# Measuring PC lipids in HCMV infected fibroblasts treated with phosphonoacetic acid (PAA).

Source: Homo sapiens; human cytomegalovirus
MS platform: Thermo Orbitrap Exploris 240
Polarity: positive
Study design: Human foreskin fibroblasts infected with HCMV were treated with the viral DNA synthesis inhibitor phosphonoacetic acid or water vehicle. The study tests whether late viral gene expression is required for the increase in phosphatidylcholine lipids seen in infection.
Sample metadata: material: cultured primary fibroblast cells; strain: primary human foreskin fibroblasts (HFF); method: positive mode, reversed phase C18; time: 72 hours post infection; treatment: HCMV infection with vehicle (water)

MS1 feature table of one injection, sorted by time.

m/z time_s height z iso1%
314.1468 1598 7.3e4 - -
289.2098 1598 7.2e4 - -
277.1797 1599 1.9e5 - -
760.4630 1599 1.5e5 - -
892.5417 1599 1.4e5 - -
515.4240 1599 1.1e5 - -
529.3318 1599 8.9e4 - -
486.3557 1599 7.3e4 - -
327.0780 1599 7.1e4 - -
279.0933 1599 6.7e4 - -
716.4367 1600 1.4e5 1 67
236.1726 1600 7.5e4 - -
805.4928 1600 7.5e4 - -
361.2220 1600 6.9e4 - -
639.3977 1600 1.0e5 - -
634.4523 1600 8.0e4 - -
296.2220 1600 7.1e4 - -
628.8582 1600 6.3e4 - -
426.2179 1600 5.9e4 - -
399.2507 1601 1.4e5 - -
617.3843 1601 9.5e4 - -
590.4263 1601 7.7e4 - -
291.1954 1601 7.6e4 - -
331.2483 1601 6.6e4 - -
490.3372 1602 2.5e5 - -
556.4417 1602 2.0e5 - -
551.3452 1602 1.4e5 2 89
505.3561 1602 9.6e4 - -
249.1849 1602 8.5e4 - -
529.4398 1602 8.4e4 - -
313.1434 1603 3.0e5 - -
372.2168 1603 1.6e5 - -
600.4678 1603 1.5e5 - -
386.2326 1603 1.3e5 - -
402.3577 1603 1.1e5 - -
500.3710 1603 1.0e5 - -
573.3585 1603 8.2e4 2 75
529.8340 1603 6.6e4 - -
238.1672 1603 6.6e4 - -
1040.6303 1604 1.6e5 - -
732.5512 1604 1.0e5 - -
544.1373 1604 9.8e4 - -
777.4763 1604 6.1e4 - -
476.3216 1605 1.6e5 - -
996.6040 1605 1.6e5 1 78
702.5358 1605 1.5e5 1 36
400.2479 1605 1.1e5 - -
687.2015 1605 8.8e4 - -
644.4941 1605 8.7e4 - -
226.1591 1605 6.8e4 - -
206.1903 1605 6.7e4 - -
502.3741 1605 6.2e4 - -
380.3372 1605 6.0e4 - -
403.2327 1606 3.4e5 1 29
425.2146 1606 2.5e5 - -
548.3860 1606 2.3e5 1 44
952.5781 1606 2.2e5 1 69
462.3058 1606 2.1e5 - -
908.5517 1606 1.7e5 - -
820.4988 1606 1.6e5 1 55
497.2790 1606 1.3e5 - -
329.1595 1606 1.1e5 - -
746.5625 1606 1.0e5 - -
678.5412 1606 1.0e5 - -
336.3261 1606 8.7e4 - -
557.4453 1606 7.6e4 - -
491.3408 1606 6.0e4 - -
570.4572 1607 3.9e5 - -
504.3529 1607 2.9e5 - -
512.4154 1607 2.6e5 - -
864.5254 1607 2.1e5 1 46
658.5097 1607 1.9e5 1 41
790.5591 1607 1.2e5 - -
907.2609 1607 8.1e4 - -
612.1821 1607 8.0e4 - -
562.4017 1608 7.1e5 1 34
526.4310 1608 4.5e5 1 27
663.5223 1608 2.5e5 - -
776.4730 1608 1.6e5 - -
355.0699 1608 1.1e5 - -
519.3343 1608 8.8e4 - -
614.4834 1609 3.2e5 1 28
534.3703 1609 2.1e5 - -
228.2322 1609 1.8e5 - -
677.5378 1609 1.7e5 - -
428.3368 1609 1.4e5 - -
675.1476 1609 1.1e5 - -
762.2199 1609 7.3e4 - -
450.2766 1609 6.9e4 - -
475.2970 1610 2.3e5 - -
468.3892 1610 2.1e5 - -
371.1013 1610 1.2e5 - -
288.9219 1610 1.2e5 - -
649.5065 1610 1.1e5 - -
482.4050 1611 4.7e5 1 32
303.2253 1611 2.5e5 - -
438.3788 1611 2.3e5 1 35
628.4991 1611 1.7e5 - -
571.4607 1611 1.6e5 - -
541.4500 1611 1.3e5 - -
424.3632 1611 1.2e5 - -
394.3527 1611 9.7e4 - -
389.2685 1611 7.5e4 - -
664.5255 1611 7.4e4 - -
429.2603 1611 6.5e4 - -
672.5252 1612 1.5e5 - -
356.3524 1612 1.2e5 - -
732.4469 1612 1.0e5 - -
254.2480 1612 6.7e4 - -
618.8300 1612 6.3e4 - -
430.3891 1613 2.7e5 1 31
686.2012 1613 1.5e5 - -
335.2217 1613 1.2e5 - -
508.3996 1613 8.9e4 - -
705.4209 1613 8.2e4 - -
321.2400 1613 5.9e4 - -
219.1743 1614 3.9e5 1 23
251.0468 1614 2.1e5 - -
654.3132 1614 1.1e5 - -
248.0254 1614 8.8e4 - -
540.4468 1615 2.9e5 - -
850.5103 1615 1.4e5 - -
496.4205 1616 3.1e5 - -
584.4728 1616 2.4e5 - -
343.2113 1616 1.6e5 - -
492.1659 1616 1.4e5 - -
289.2099 1616 1.2e5 - -
696.8454 1616 7.1e4 - -
424.8968 1617 1.8e5 - -
420.3318 1617 1.5e5 - -
686.5410 1617 9.5e4 - -
476.9065 1617 8.4e4 - -
239.2248 1617 7.8e4 - -
278.2454 1618 6.1e5 1 20
201.2042 1618 9.0e4 - -
203.1430 1618 6.0e4 - -
353.2661 1619 3.7e5 - -
258.2702 1619 2.8e5 - -
452.3944 1619 1.6e5 - -
497.4238 1619 8.7e4 - -
447.3467 1619 8.4e4 - -
238.1670 1619 6.6e4 - -
362.9262 1620 1.8e5 - -
554.4626 1620 1.1e5 - -
566.8884 1620 1.1e5 - -
511.5195 1621 2.7e5 - -
628.1943 1621 1.5e5 - -
321.3152 1621 1.3e5 - -
297.2188 1621 1.1e5 - -
663.4535 1621 9.9e4 - -
765.5775 1621 9.4e4 - -
791.5618 1621 8.9e4 - -
408.3683 1621 7.6e4 - -
317.2409 1622 2.5e5 - -
560.8712 1622 1.6e5 - -
687.2010 1622 1.0e5 - -
593.4417 1623 1.2e5 - -
938.5627 1623 7.9e4 - -
226.1995 1623 7.7e4 - -
385.3506 1624 2.0e5 - -
486.4707 1624 1.7e5 - -
750.5585 1624 1.7e5 - -
226.2165 1624 1.5e5 - -
539.5507 1624 1.3e5 - -
790.5591 1624 1.3e5 - -
471.4518 1625 4.2e5 - -
624.2359 1625 1.2e5 - -
571.4293 1625 1.0e5 - -
668.5224 1625 8.3e4 - -
270.2792 1626 1.2e5 - -
217.1070 1626 1.0e5 - -
640.2977 1626 1.0e5 - -
310.3103 1626 9.8e4 - -
485.4674 1627 6.2e5 - -
384.3472 1627 6.1e5 - -
443.4207 1627 4.0e5 1 39
406.3291 1628 3.6e5 1 42
283.2630 1628 3.5e5 - -
878.5776 1628 2.8e5 1 46
428.3846 1628 1.5e5 - -
282.2789 1628 1.1e5 - -
497.3814 1628 1.1e5 - -
367.2821 1628 9.6e4 - -
457.4362 1628 2.7e5 - -
611.1841 1628 7.7e4 - -
702.2136 1629 2.2e5 1 65
492.8837 1629 1.8e5 - -
578.4410 1629 7.7e4 - -
385.4153 1630 1.1e5 - -
549.2407 1630 9.7e4 - -
483.3467 1631 2.3e5 - -
307.2800 1631 1.7e5 - -
286.3013 1632 4.0e5 - -
363.2529 1633 1.6e5 - -
352.8975 1633 9.9e4 - -
381.2977 1634 4.5e5 - -
906.5724 1634 3.3e5 1 80
282.2216 1634 3.2e5 - -
216.1958 1634 2.1e5 - -
341.3049 1634 1.9e5 - -
